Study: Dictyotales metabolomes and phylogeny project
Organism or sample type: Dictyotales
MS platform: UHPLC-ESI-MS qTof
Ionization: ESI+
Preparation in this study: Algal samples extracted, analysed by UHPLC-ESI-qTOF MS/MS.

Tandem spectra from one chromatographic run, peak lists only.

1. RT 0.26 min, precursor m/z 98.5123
- DOMINANT: 56.964 57.933 72.936 86.006 87.004 96.045 97.009
- INTERMEDIATE: 54.009 57.942 70.942 90.946 92.985 93.955

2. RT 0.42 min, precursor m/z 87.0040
- DOMINANT: 72.937 75.012 87.003
- INTERMEDIATE: 49.607

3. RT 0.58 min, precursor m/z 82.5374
- DOMINANT: 55.935 58.998 77.009 78.007
- INTERMEDIATE: 45.910 56.965 61.028 78.032 79.007 80.032 81.033

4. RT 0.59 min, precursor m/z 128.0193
- DOMINANT: 118.035 123.014
- INTERMEDIATE: 105.004 125.013
- MINOR: 100.025 124.016 124.020

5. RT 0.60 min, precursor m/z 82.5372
- DOMINANT: 58.998 77.008 80.036
- INTERMEDIATE: 56.048 56.965 59.998 62.026 71.018 71.029 72.028 72.938 79.005
- MINOR: 56.944 78.008

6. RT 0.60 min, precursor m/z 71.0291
- DOMINANT: 58.998 68.526 71.029
- INTERMEDIATE: 49.987 53.999 57.498 59.520 64.264 69.027
- MINOR: 58.048 61.636 67.998

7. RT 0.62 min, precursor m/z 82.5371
- DOMINANT: 58.999 71.029 77.008
- INTERMEDIATE: 55.934 59.998 60.044 60.995 78.008 79.005 80.035
- MINOR: 56.965 77.045 80.966

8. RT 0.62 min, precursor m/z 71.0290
- DOMINANT: 58.998 68.526 71.029
- INTERMEDIATE: 49.988 62.023
- MINOR: 57.019 67.999 69.026 69.529

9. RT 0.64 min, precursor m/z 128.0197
- DOMINANT: 118.035 123.013
- INTERMEDIATE: 105.003 124.014
- MINOR: 119.036 125.011 128.019

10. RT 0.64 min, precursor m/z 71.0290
- DOMINANT: 58.997 68.526 71.029
- INTERMEDIATE: 49.988 59.520
- MINOR: 58.974 63.884 63.905 67.998 68.996

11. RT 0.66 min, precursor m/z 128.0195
- DOMINANT: 123.014
- INTERMEDIATE: 105.003 118.035 124.015
- MINOR: 100.025 125.012

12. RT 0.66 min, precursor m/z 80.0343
- DOMINANT: 56.968 71.030 77.008
- INTERMEDIATE: 58.999 78.003

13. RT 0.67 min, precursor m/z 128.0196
- DOMINANT: 123.014
- INTERMEDIATE: 105.003 118.035 124.015
- MINOR: 119.036 125.012

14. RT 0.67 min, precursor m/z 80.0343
- DOMINANT: 58.997 71.028 77.013
- INTERMEDIATE: 58.979

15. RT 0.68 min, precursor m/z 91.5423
- DOMINANT: 58.998 71.029 77.009 80.034
- INTERMEDIATE: 82.013
- MINOR: 59.998 60.996 67.997 78.009 79.006

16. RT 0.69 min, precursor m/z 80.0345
- DOMINANT: 72.678 77.009
- INTERMEDIATE: 60.998 68.679 69.079

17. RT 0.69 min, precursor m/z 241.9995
- DOMINANT: 162.994 218.984
- INTERMEDIATE: 153.009 163.994 164.992 190.988 219.985 220.982
- MINOR: 154.012 181.004

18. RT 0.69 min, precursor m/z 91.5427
- DOMINANT: 58.996 71.029 77.008 80.035 82.014
- INTERMEDIATE: 60.991 60.996 76.999 79.005 89.040
- MINOR: 49.987 59.999 62.025 78.008

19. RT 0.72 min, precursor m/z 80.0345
- DOMINANT: 45.127 71.531 75.553 77.006

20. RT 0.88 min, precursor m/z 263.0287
- DOMINANT: 80.947 205.069 261.130
- INTERMEDIATE: 74.920 82.944 146.961 149.946 151.044 152.051 164.921 164.929 166.943
- MINOR: 91.053 126.957 134.080 142.937 157.936 160.104 160.986 165.035 165.845 166.923 169.048 173.016 180.898 183.091 206.803 261.185 261.237

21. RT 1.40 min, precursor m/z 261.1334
- DOMINANT: 84.043 97.029 103.053 111.091 115.983 117.073 123.041 124.970 125.957 126.051 129.064 132.109 145.158 146.960 150.058 159.100 168.983 172.062 189.042 195.960 200.128 200.159 203.019 213.051 224.117 241.966 252.932 259.114 259.129
- INTERMEDIATE: 90.974 101.018 108.922 108.961 147.024 190.951 245.088

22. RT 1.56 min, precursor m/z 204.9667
- DOMINANT: 127.039
- INTERMEDIATE: 67.020 68.022 79.057 103.053 107.049 113.059 126.073 131.048 169.049 169.059 180.147 183.984 187.060
- MINOR: 58.063 67.015 77.038 84.021 104.991 105.069 108.957 109.948 125.967 128.045 129.023 132.959 133.932 139.979 146.967 148.978 156.016 159.974 183.999 188.077 202.980

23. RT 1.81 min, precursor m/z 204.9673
- DOMINANT: 127.039
- INTERMEDIATE: 128.042 169.053
- MINOR: 67.017 187.069

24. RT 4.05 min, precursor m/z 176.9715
- DOMINANT: 91.054
- INTERMEDIATE: 55.055 57.080 71.928 79.057 88.952 90.903 92.898 97.008 106.996 107.948 108.958 116.070 125.005 125.022 125.957 132.958 136.045 138.033 138.997 146.935 148.925 149.981 150.955 152.029 152.970 153.956 154.967 157.998 164.973 169.955 171.991 174.982
- MINOR: 90.986 95.090 137.024

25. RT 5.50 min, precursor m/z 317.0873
- DOMINANT: 211.022 285.059
- INTERMEDIATE: 94.066 96.923 97.030 102.089 131.975 132.963 139.037 141.017 169.010 169.017 175.155 178.971 180.092 187.023 189.103 197.128 217.122 217.142 219.132 234.926 238.934 239.012 241.187 242.955 246.916 248.002 256.275 257.070 257.094 286.061 295.878 299.879 313.885 317.087

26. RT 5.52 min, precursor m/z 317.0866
- DOMINANT: 211.022 285.069
- INTERMEDIATE: 79.057 96.093 105.067 111.053 121.029 123.047 147.084 151.944 169.009 183.019 184.097 189.982 195.099 197.050 204.873 207.048 215.891 225.027 230.038 233.115 239.042 248.137 253.039 255.928 272.859 274.924 283.874 285.057 287.041 290.162 300.712 311.969 312.011 317.090

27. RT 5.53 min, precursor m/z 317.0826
- DOMINANT: 141.015 211.021 285.055 285.064
- INTERMEDIATE: 91.054 102.096 119.087 135.107 136.902 139.035 147.115 148.976 162.976 167.040 169.011 169.945 188.128 192.917 192.959 192.973 194.942 195.097 198.982 203.010 209.905 216.115 238.082 244.058 244.935 251.927 254.936 264.844 284.981 286.056 287.251 306.968

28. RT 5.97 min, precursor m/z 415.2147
- DOMINANT: 219.099
- INTERMEDIATE: 220.102 237.110 238.110
- MINOR: 100.995 133.089 238.137 284.950

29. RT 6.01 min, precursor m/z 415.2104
- DOMINANT: 219.099
- INTERMEDIATE: 220.101 237.110

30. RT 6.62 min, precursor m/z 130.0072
- DOMINANT: 97.008
- INTERMEDIATE: 56.048 78.996 88.076 90.906 105.939 108.961 119.034
- MINOR: 55.056 60.082 72.081 86.098 87.089 89.988 90.945 96.980 99.002 106.918 115.052 117.013 118.948 121.966 125.959 128.081

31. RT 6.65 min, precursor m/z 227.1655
- DOMINANT: 80.945 96.093 108.958 110.959 126.108 136.952 137.109 146.962 181.950 204.968
- INTERMEDIATE: 79.076 81.070 102.062 105.934 107.092 113.964 121.953 123.945 126.969 128.100 128.950 131.974 138.047 139.082 139.981 150.954 154.963 158.005 165.072 174.990 180.093 181.102 186.956 193.091 202.972 211.150

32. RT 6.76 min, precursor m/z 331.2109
- DOMINANT: 331.210
- INTERMEDIATE: 125.056 168.995 180.876 205.125 226.126 253.087 257.996 272.208 300.176 301.170 307.088
- MINOR: 53.001 80.947 99.080 101.026 123.119 129.069 136.019 143.047 143.088 144.087 169.047 183.021 185.143 201.062 203.113 217.015 232.928 241.095 249.992 251.152 266.048 271.083 290.828 303.122

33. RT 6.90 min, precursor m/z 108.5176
- DOMINANT: 72.937 87.005 96.010
- INTERMEDIATE: 55.934 56.964 90.946 97.007 99.012 99.946 99.954 106.014 106.962
- MINOR: 81.933 86.009 95.013

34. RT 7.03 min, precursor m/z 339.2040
- DOMINANT: 339.204
- INTERMEDIATE: 85.068 111.093 137.063 146.070 146.079 146.100 161.136 162.094 168.961 175.112 184.965 211.077 227.109 228.108 239.110 253.182 255.127 268.132 282.146 299.111 302.137
- MINOR: 79.060 97.079 100.073 112.100 134.072 134.994 141.068 176.120 222.956 229.121 234.082 254.134 267.126 337.204

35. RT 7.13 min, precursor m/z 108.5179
- DOMINANT: 87.005
- INTERMEDIATE: 55.053 72.936 90.948 95.011 96.010 97.009 106.014 106.971 107.013
- MINOR: 55.925 74.999 86.006 88.065 98.964

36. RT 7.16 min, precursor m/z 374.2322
- DOMINANT: 81.070 93.070 105.071 109.102 121.103 145.100 169.100 214.128 231.123 232.139 267.135 374.228
- INTERMEDIATE: 111.081 119.090 121.114 131.085 143.082 157.102 159.115 169.122 182.071 183.120 187.150 195.119 213.132 223.115 225.035 253.189 278.769 295.187 297.159 315.143 316.236 325.169 372.174 372.227

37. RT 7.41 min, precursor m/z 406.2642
- DOMINANT: 91.057 93.070 107.087 108.082 109.101 110.061 119.087 129.071 133.106 143.085 145.101 155.083 157.099 160.111 169.100 169.108 183.119 188.108 195.120 198.106 199.119 212.147 275.163 276.168 310.215 310.228 314.221 316.191 316.879 317.199 328.224 370.240 388.251 388.279 389.244 389.255

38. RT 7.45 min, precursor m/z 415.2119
- DOMINANT: 415.210
- INTERMEDIATE: 91.058 93.071 117.033 129.011 145.026 172.151 265.160 266.135 279.021 284.173 284.186 293.066 311.176 327.193 355.188 355.204 356.227 387.211 413.230 413.271 413.303
- MINOR: 97.069 133.050 149.095 157.104 223.146 227.199 230.124 231.130 245.129 274.154 286.178 338.916 342.047 370.213

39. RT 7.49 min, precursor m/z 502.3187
- DOMINANT: 144.102
- INTERMEDIATE: 145.107 283.121 477.027 502.314
- MINOR: 157.102 191.157 195.825 233.027 236.145 238.992 266.110 300.209 334.201 343.212 371.241 398.200 404.192 407.267 425.225 443.071 444.039 444.284 461.266 484.311

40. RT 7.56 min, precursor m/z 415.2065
- DOMINANT: 415.211
- INTERMEDIATE: 139.036 145.028 145.101 179.093 229.198 328.217 352.225 355.216 383.116 413.233
- MINOR: 143.083 147.117 154.081 155.092 170.094 189.079 191.051 195.121 201.163 204.101 217.111 223.080 233.147 238.103 253.884 255.177 258.194 272.203 292.205 293.105 313.101 325.160 345.003 355.188 413.257
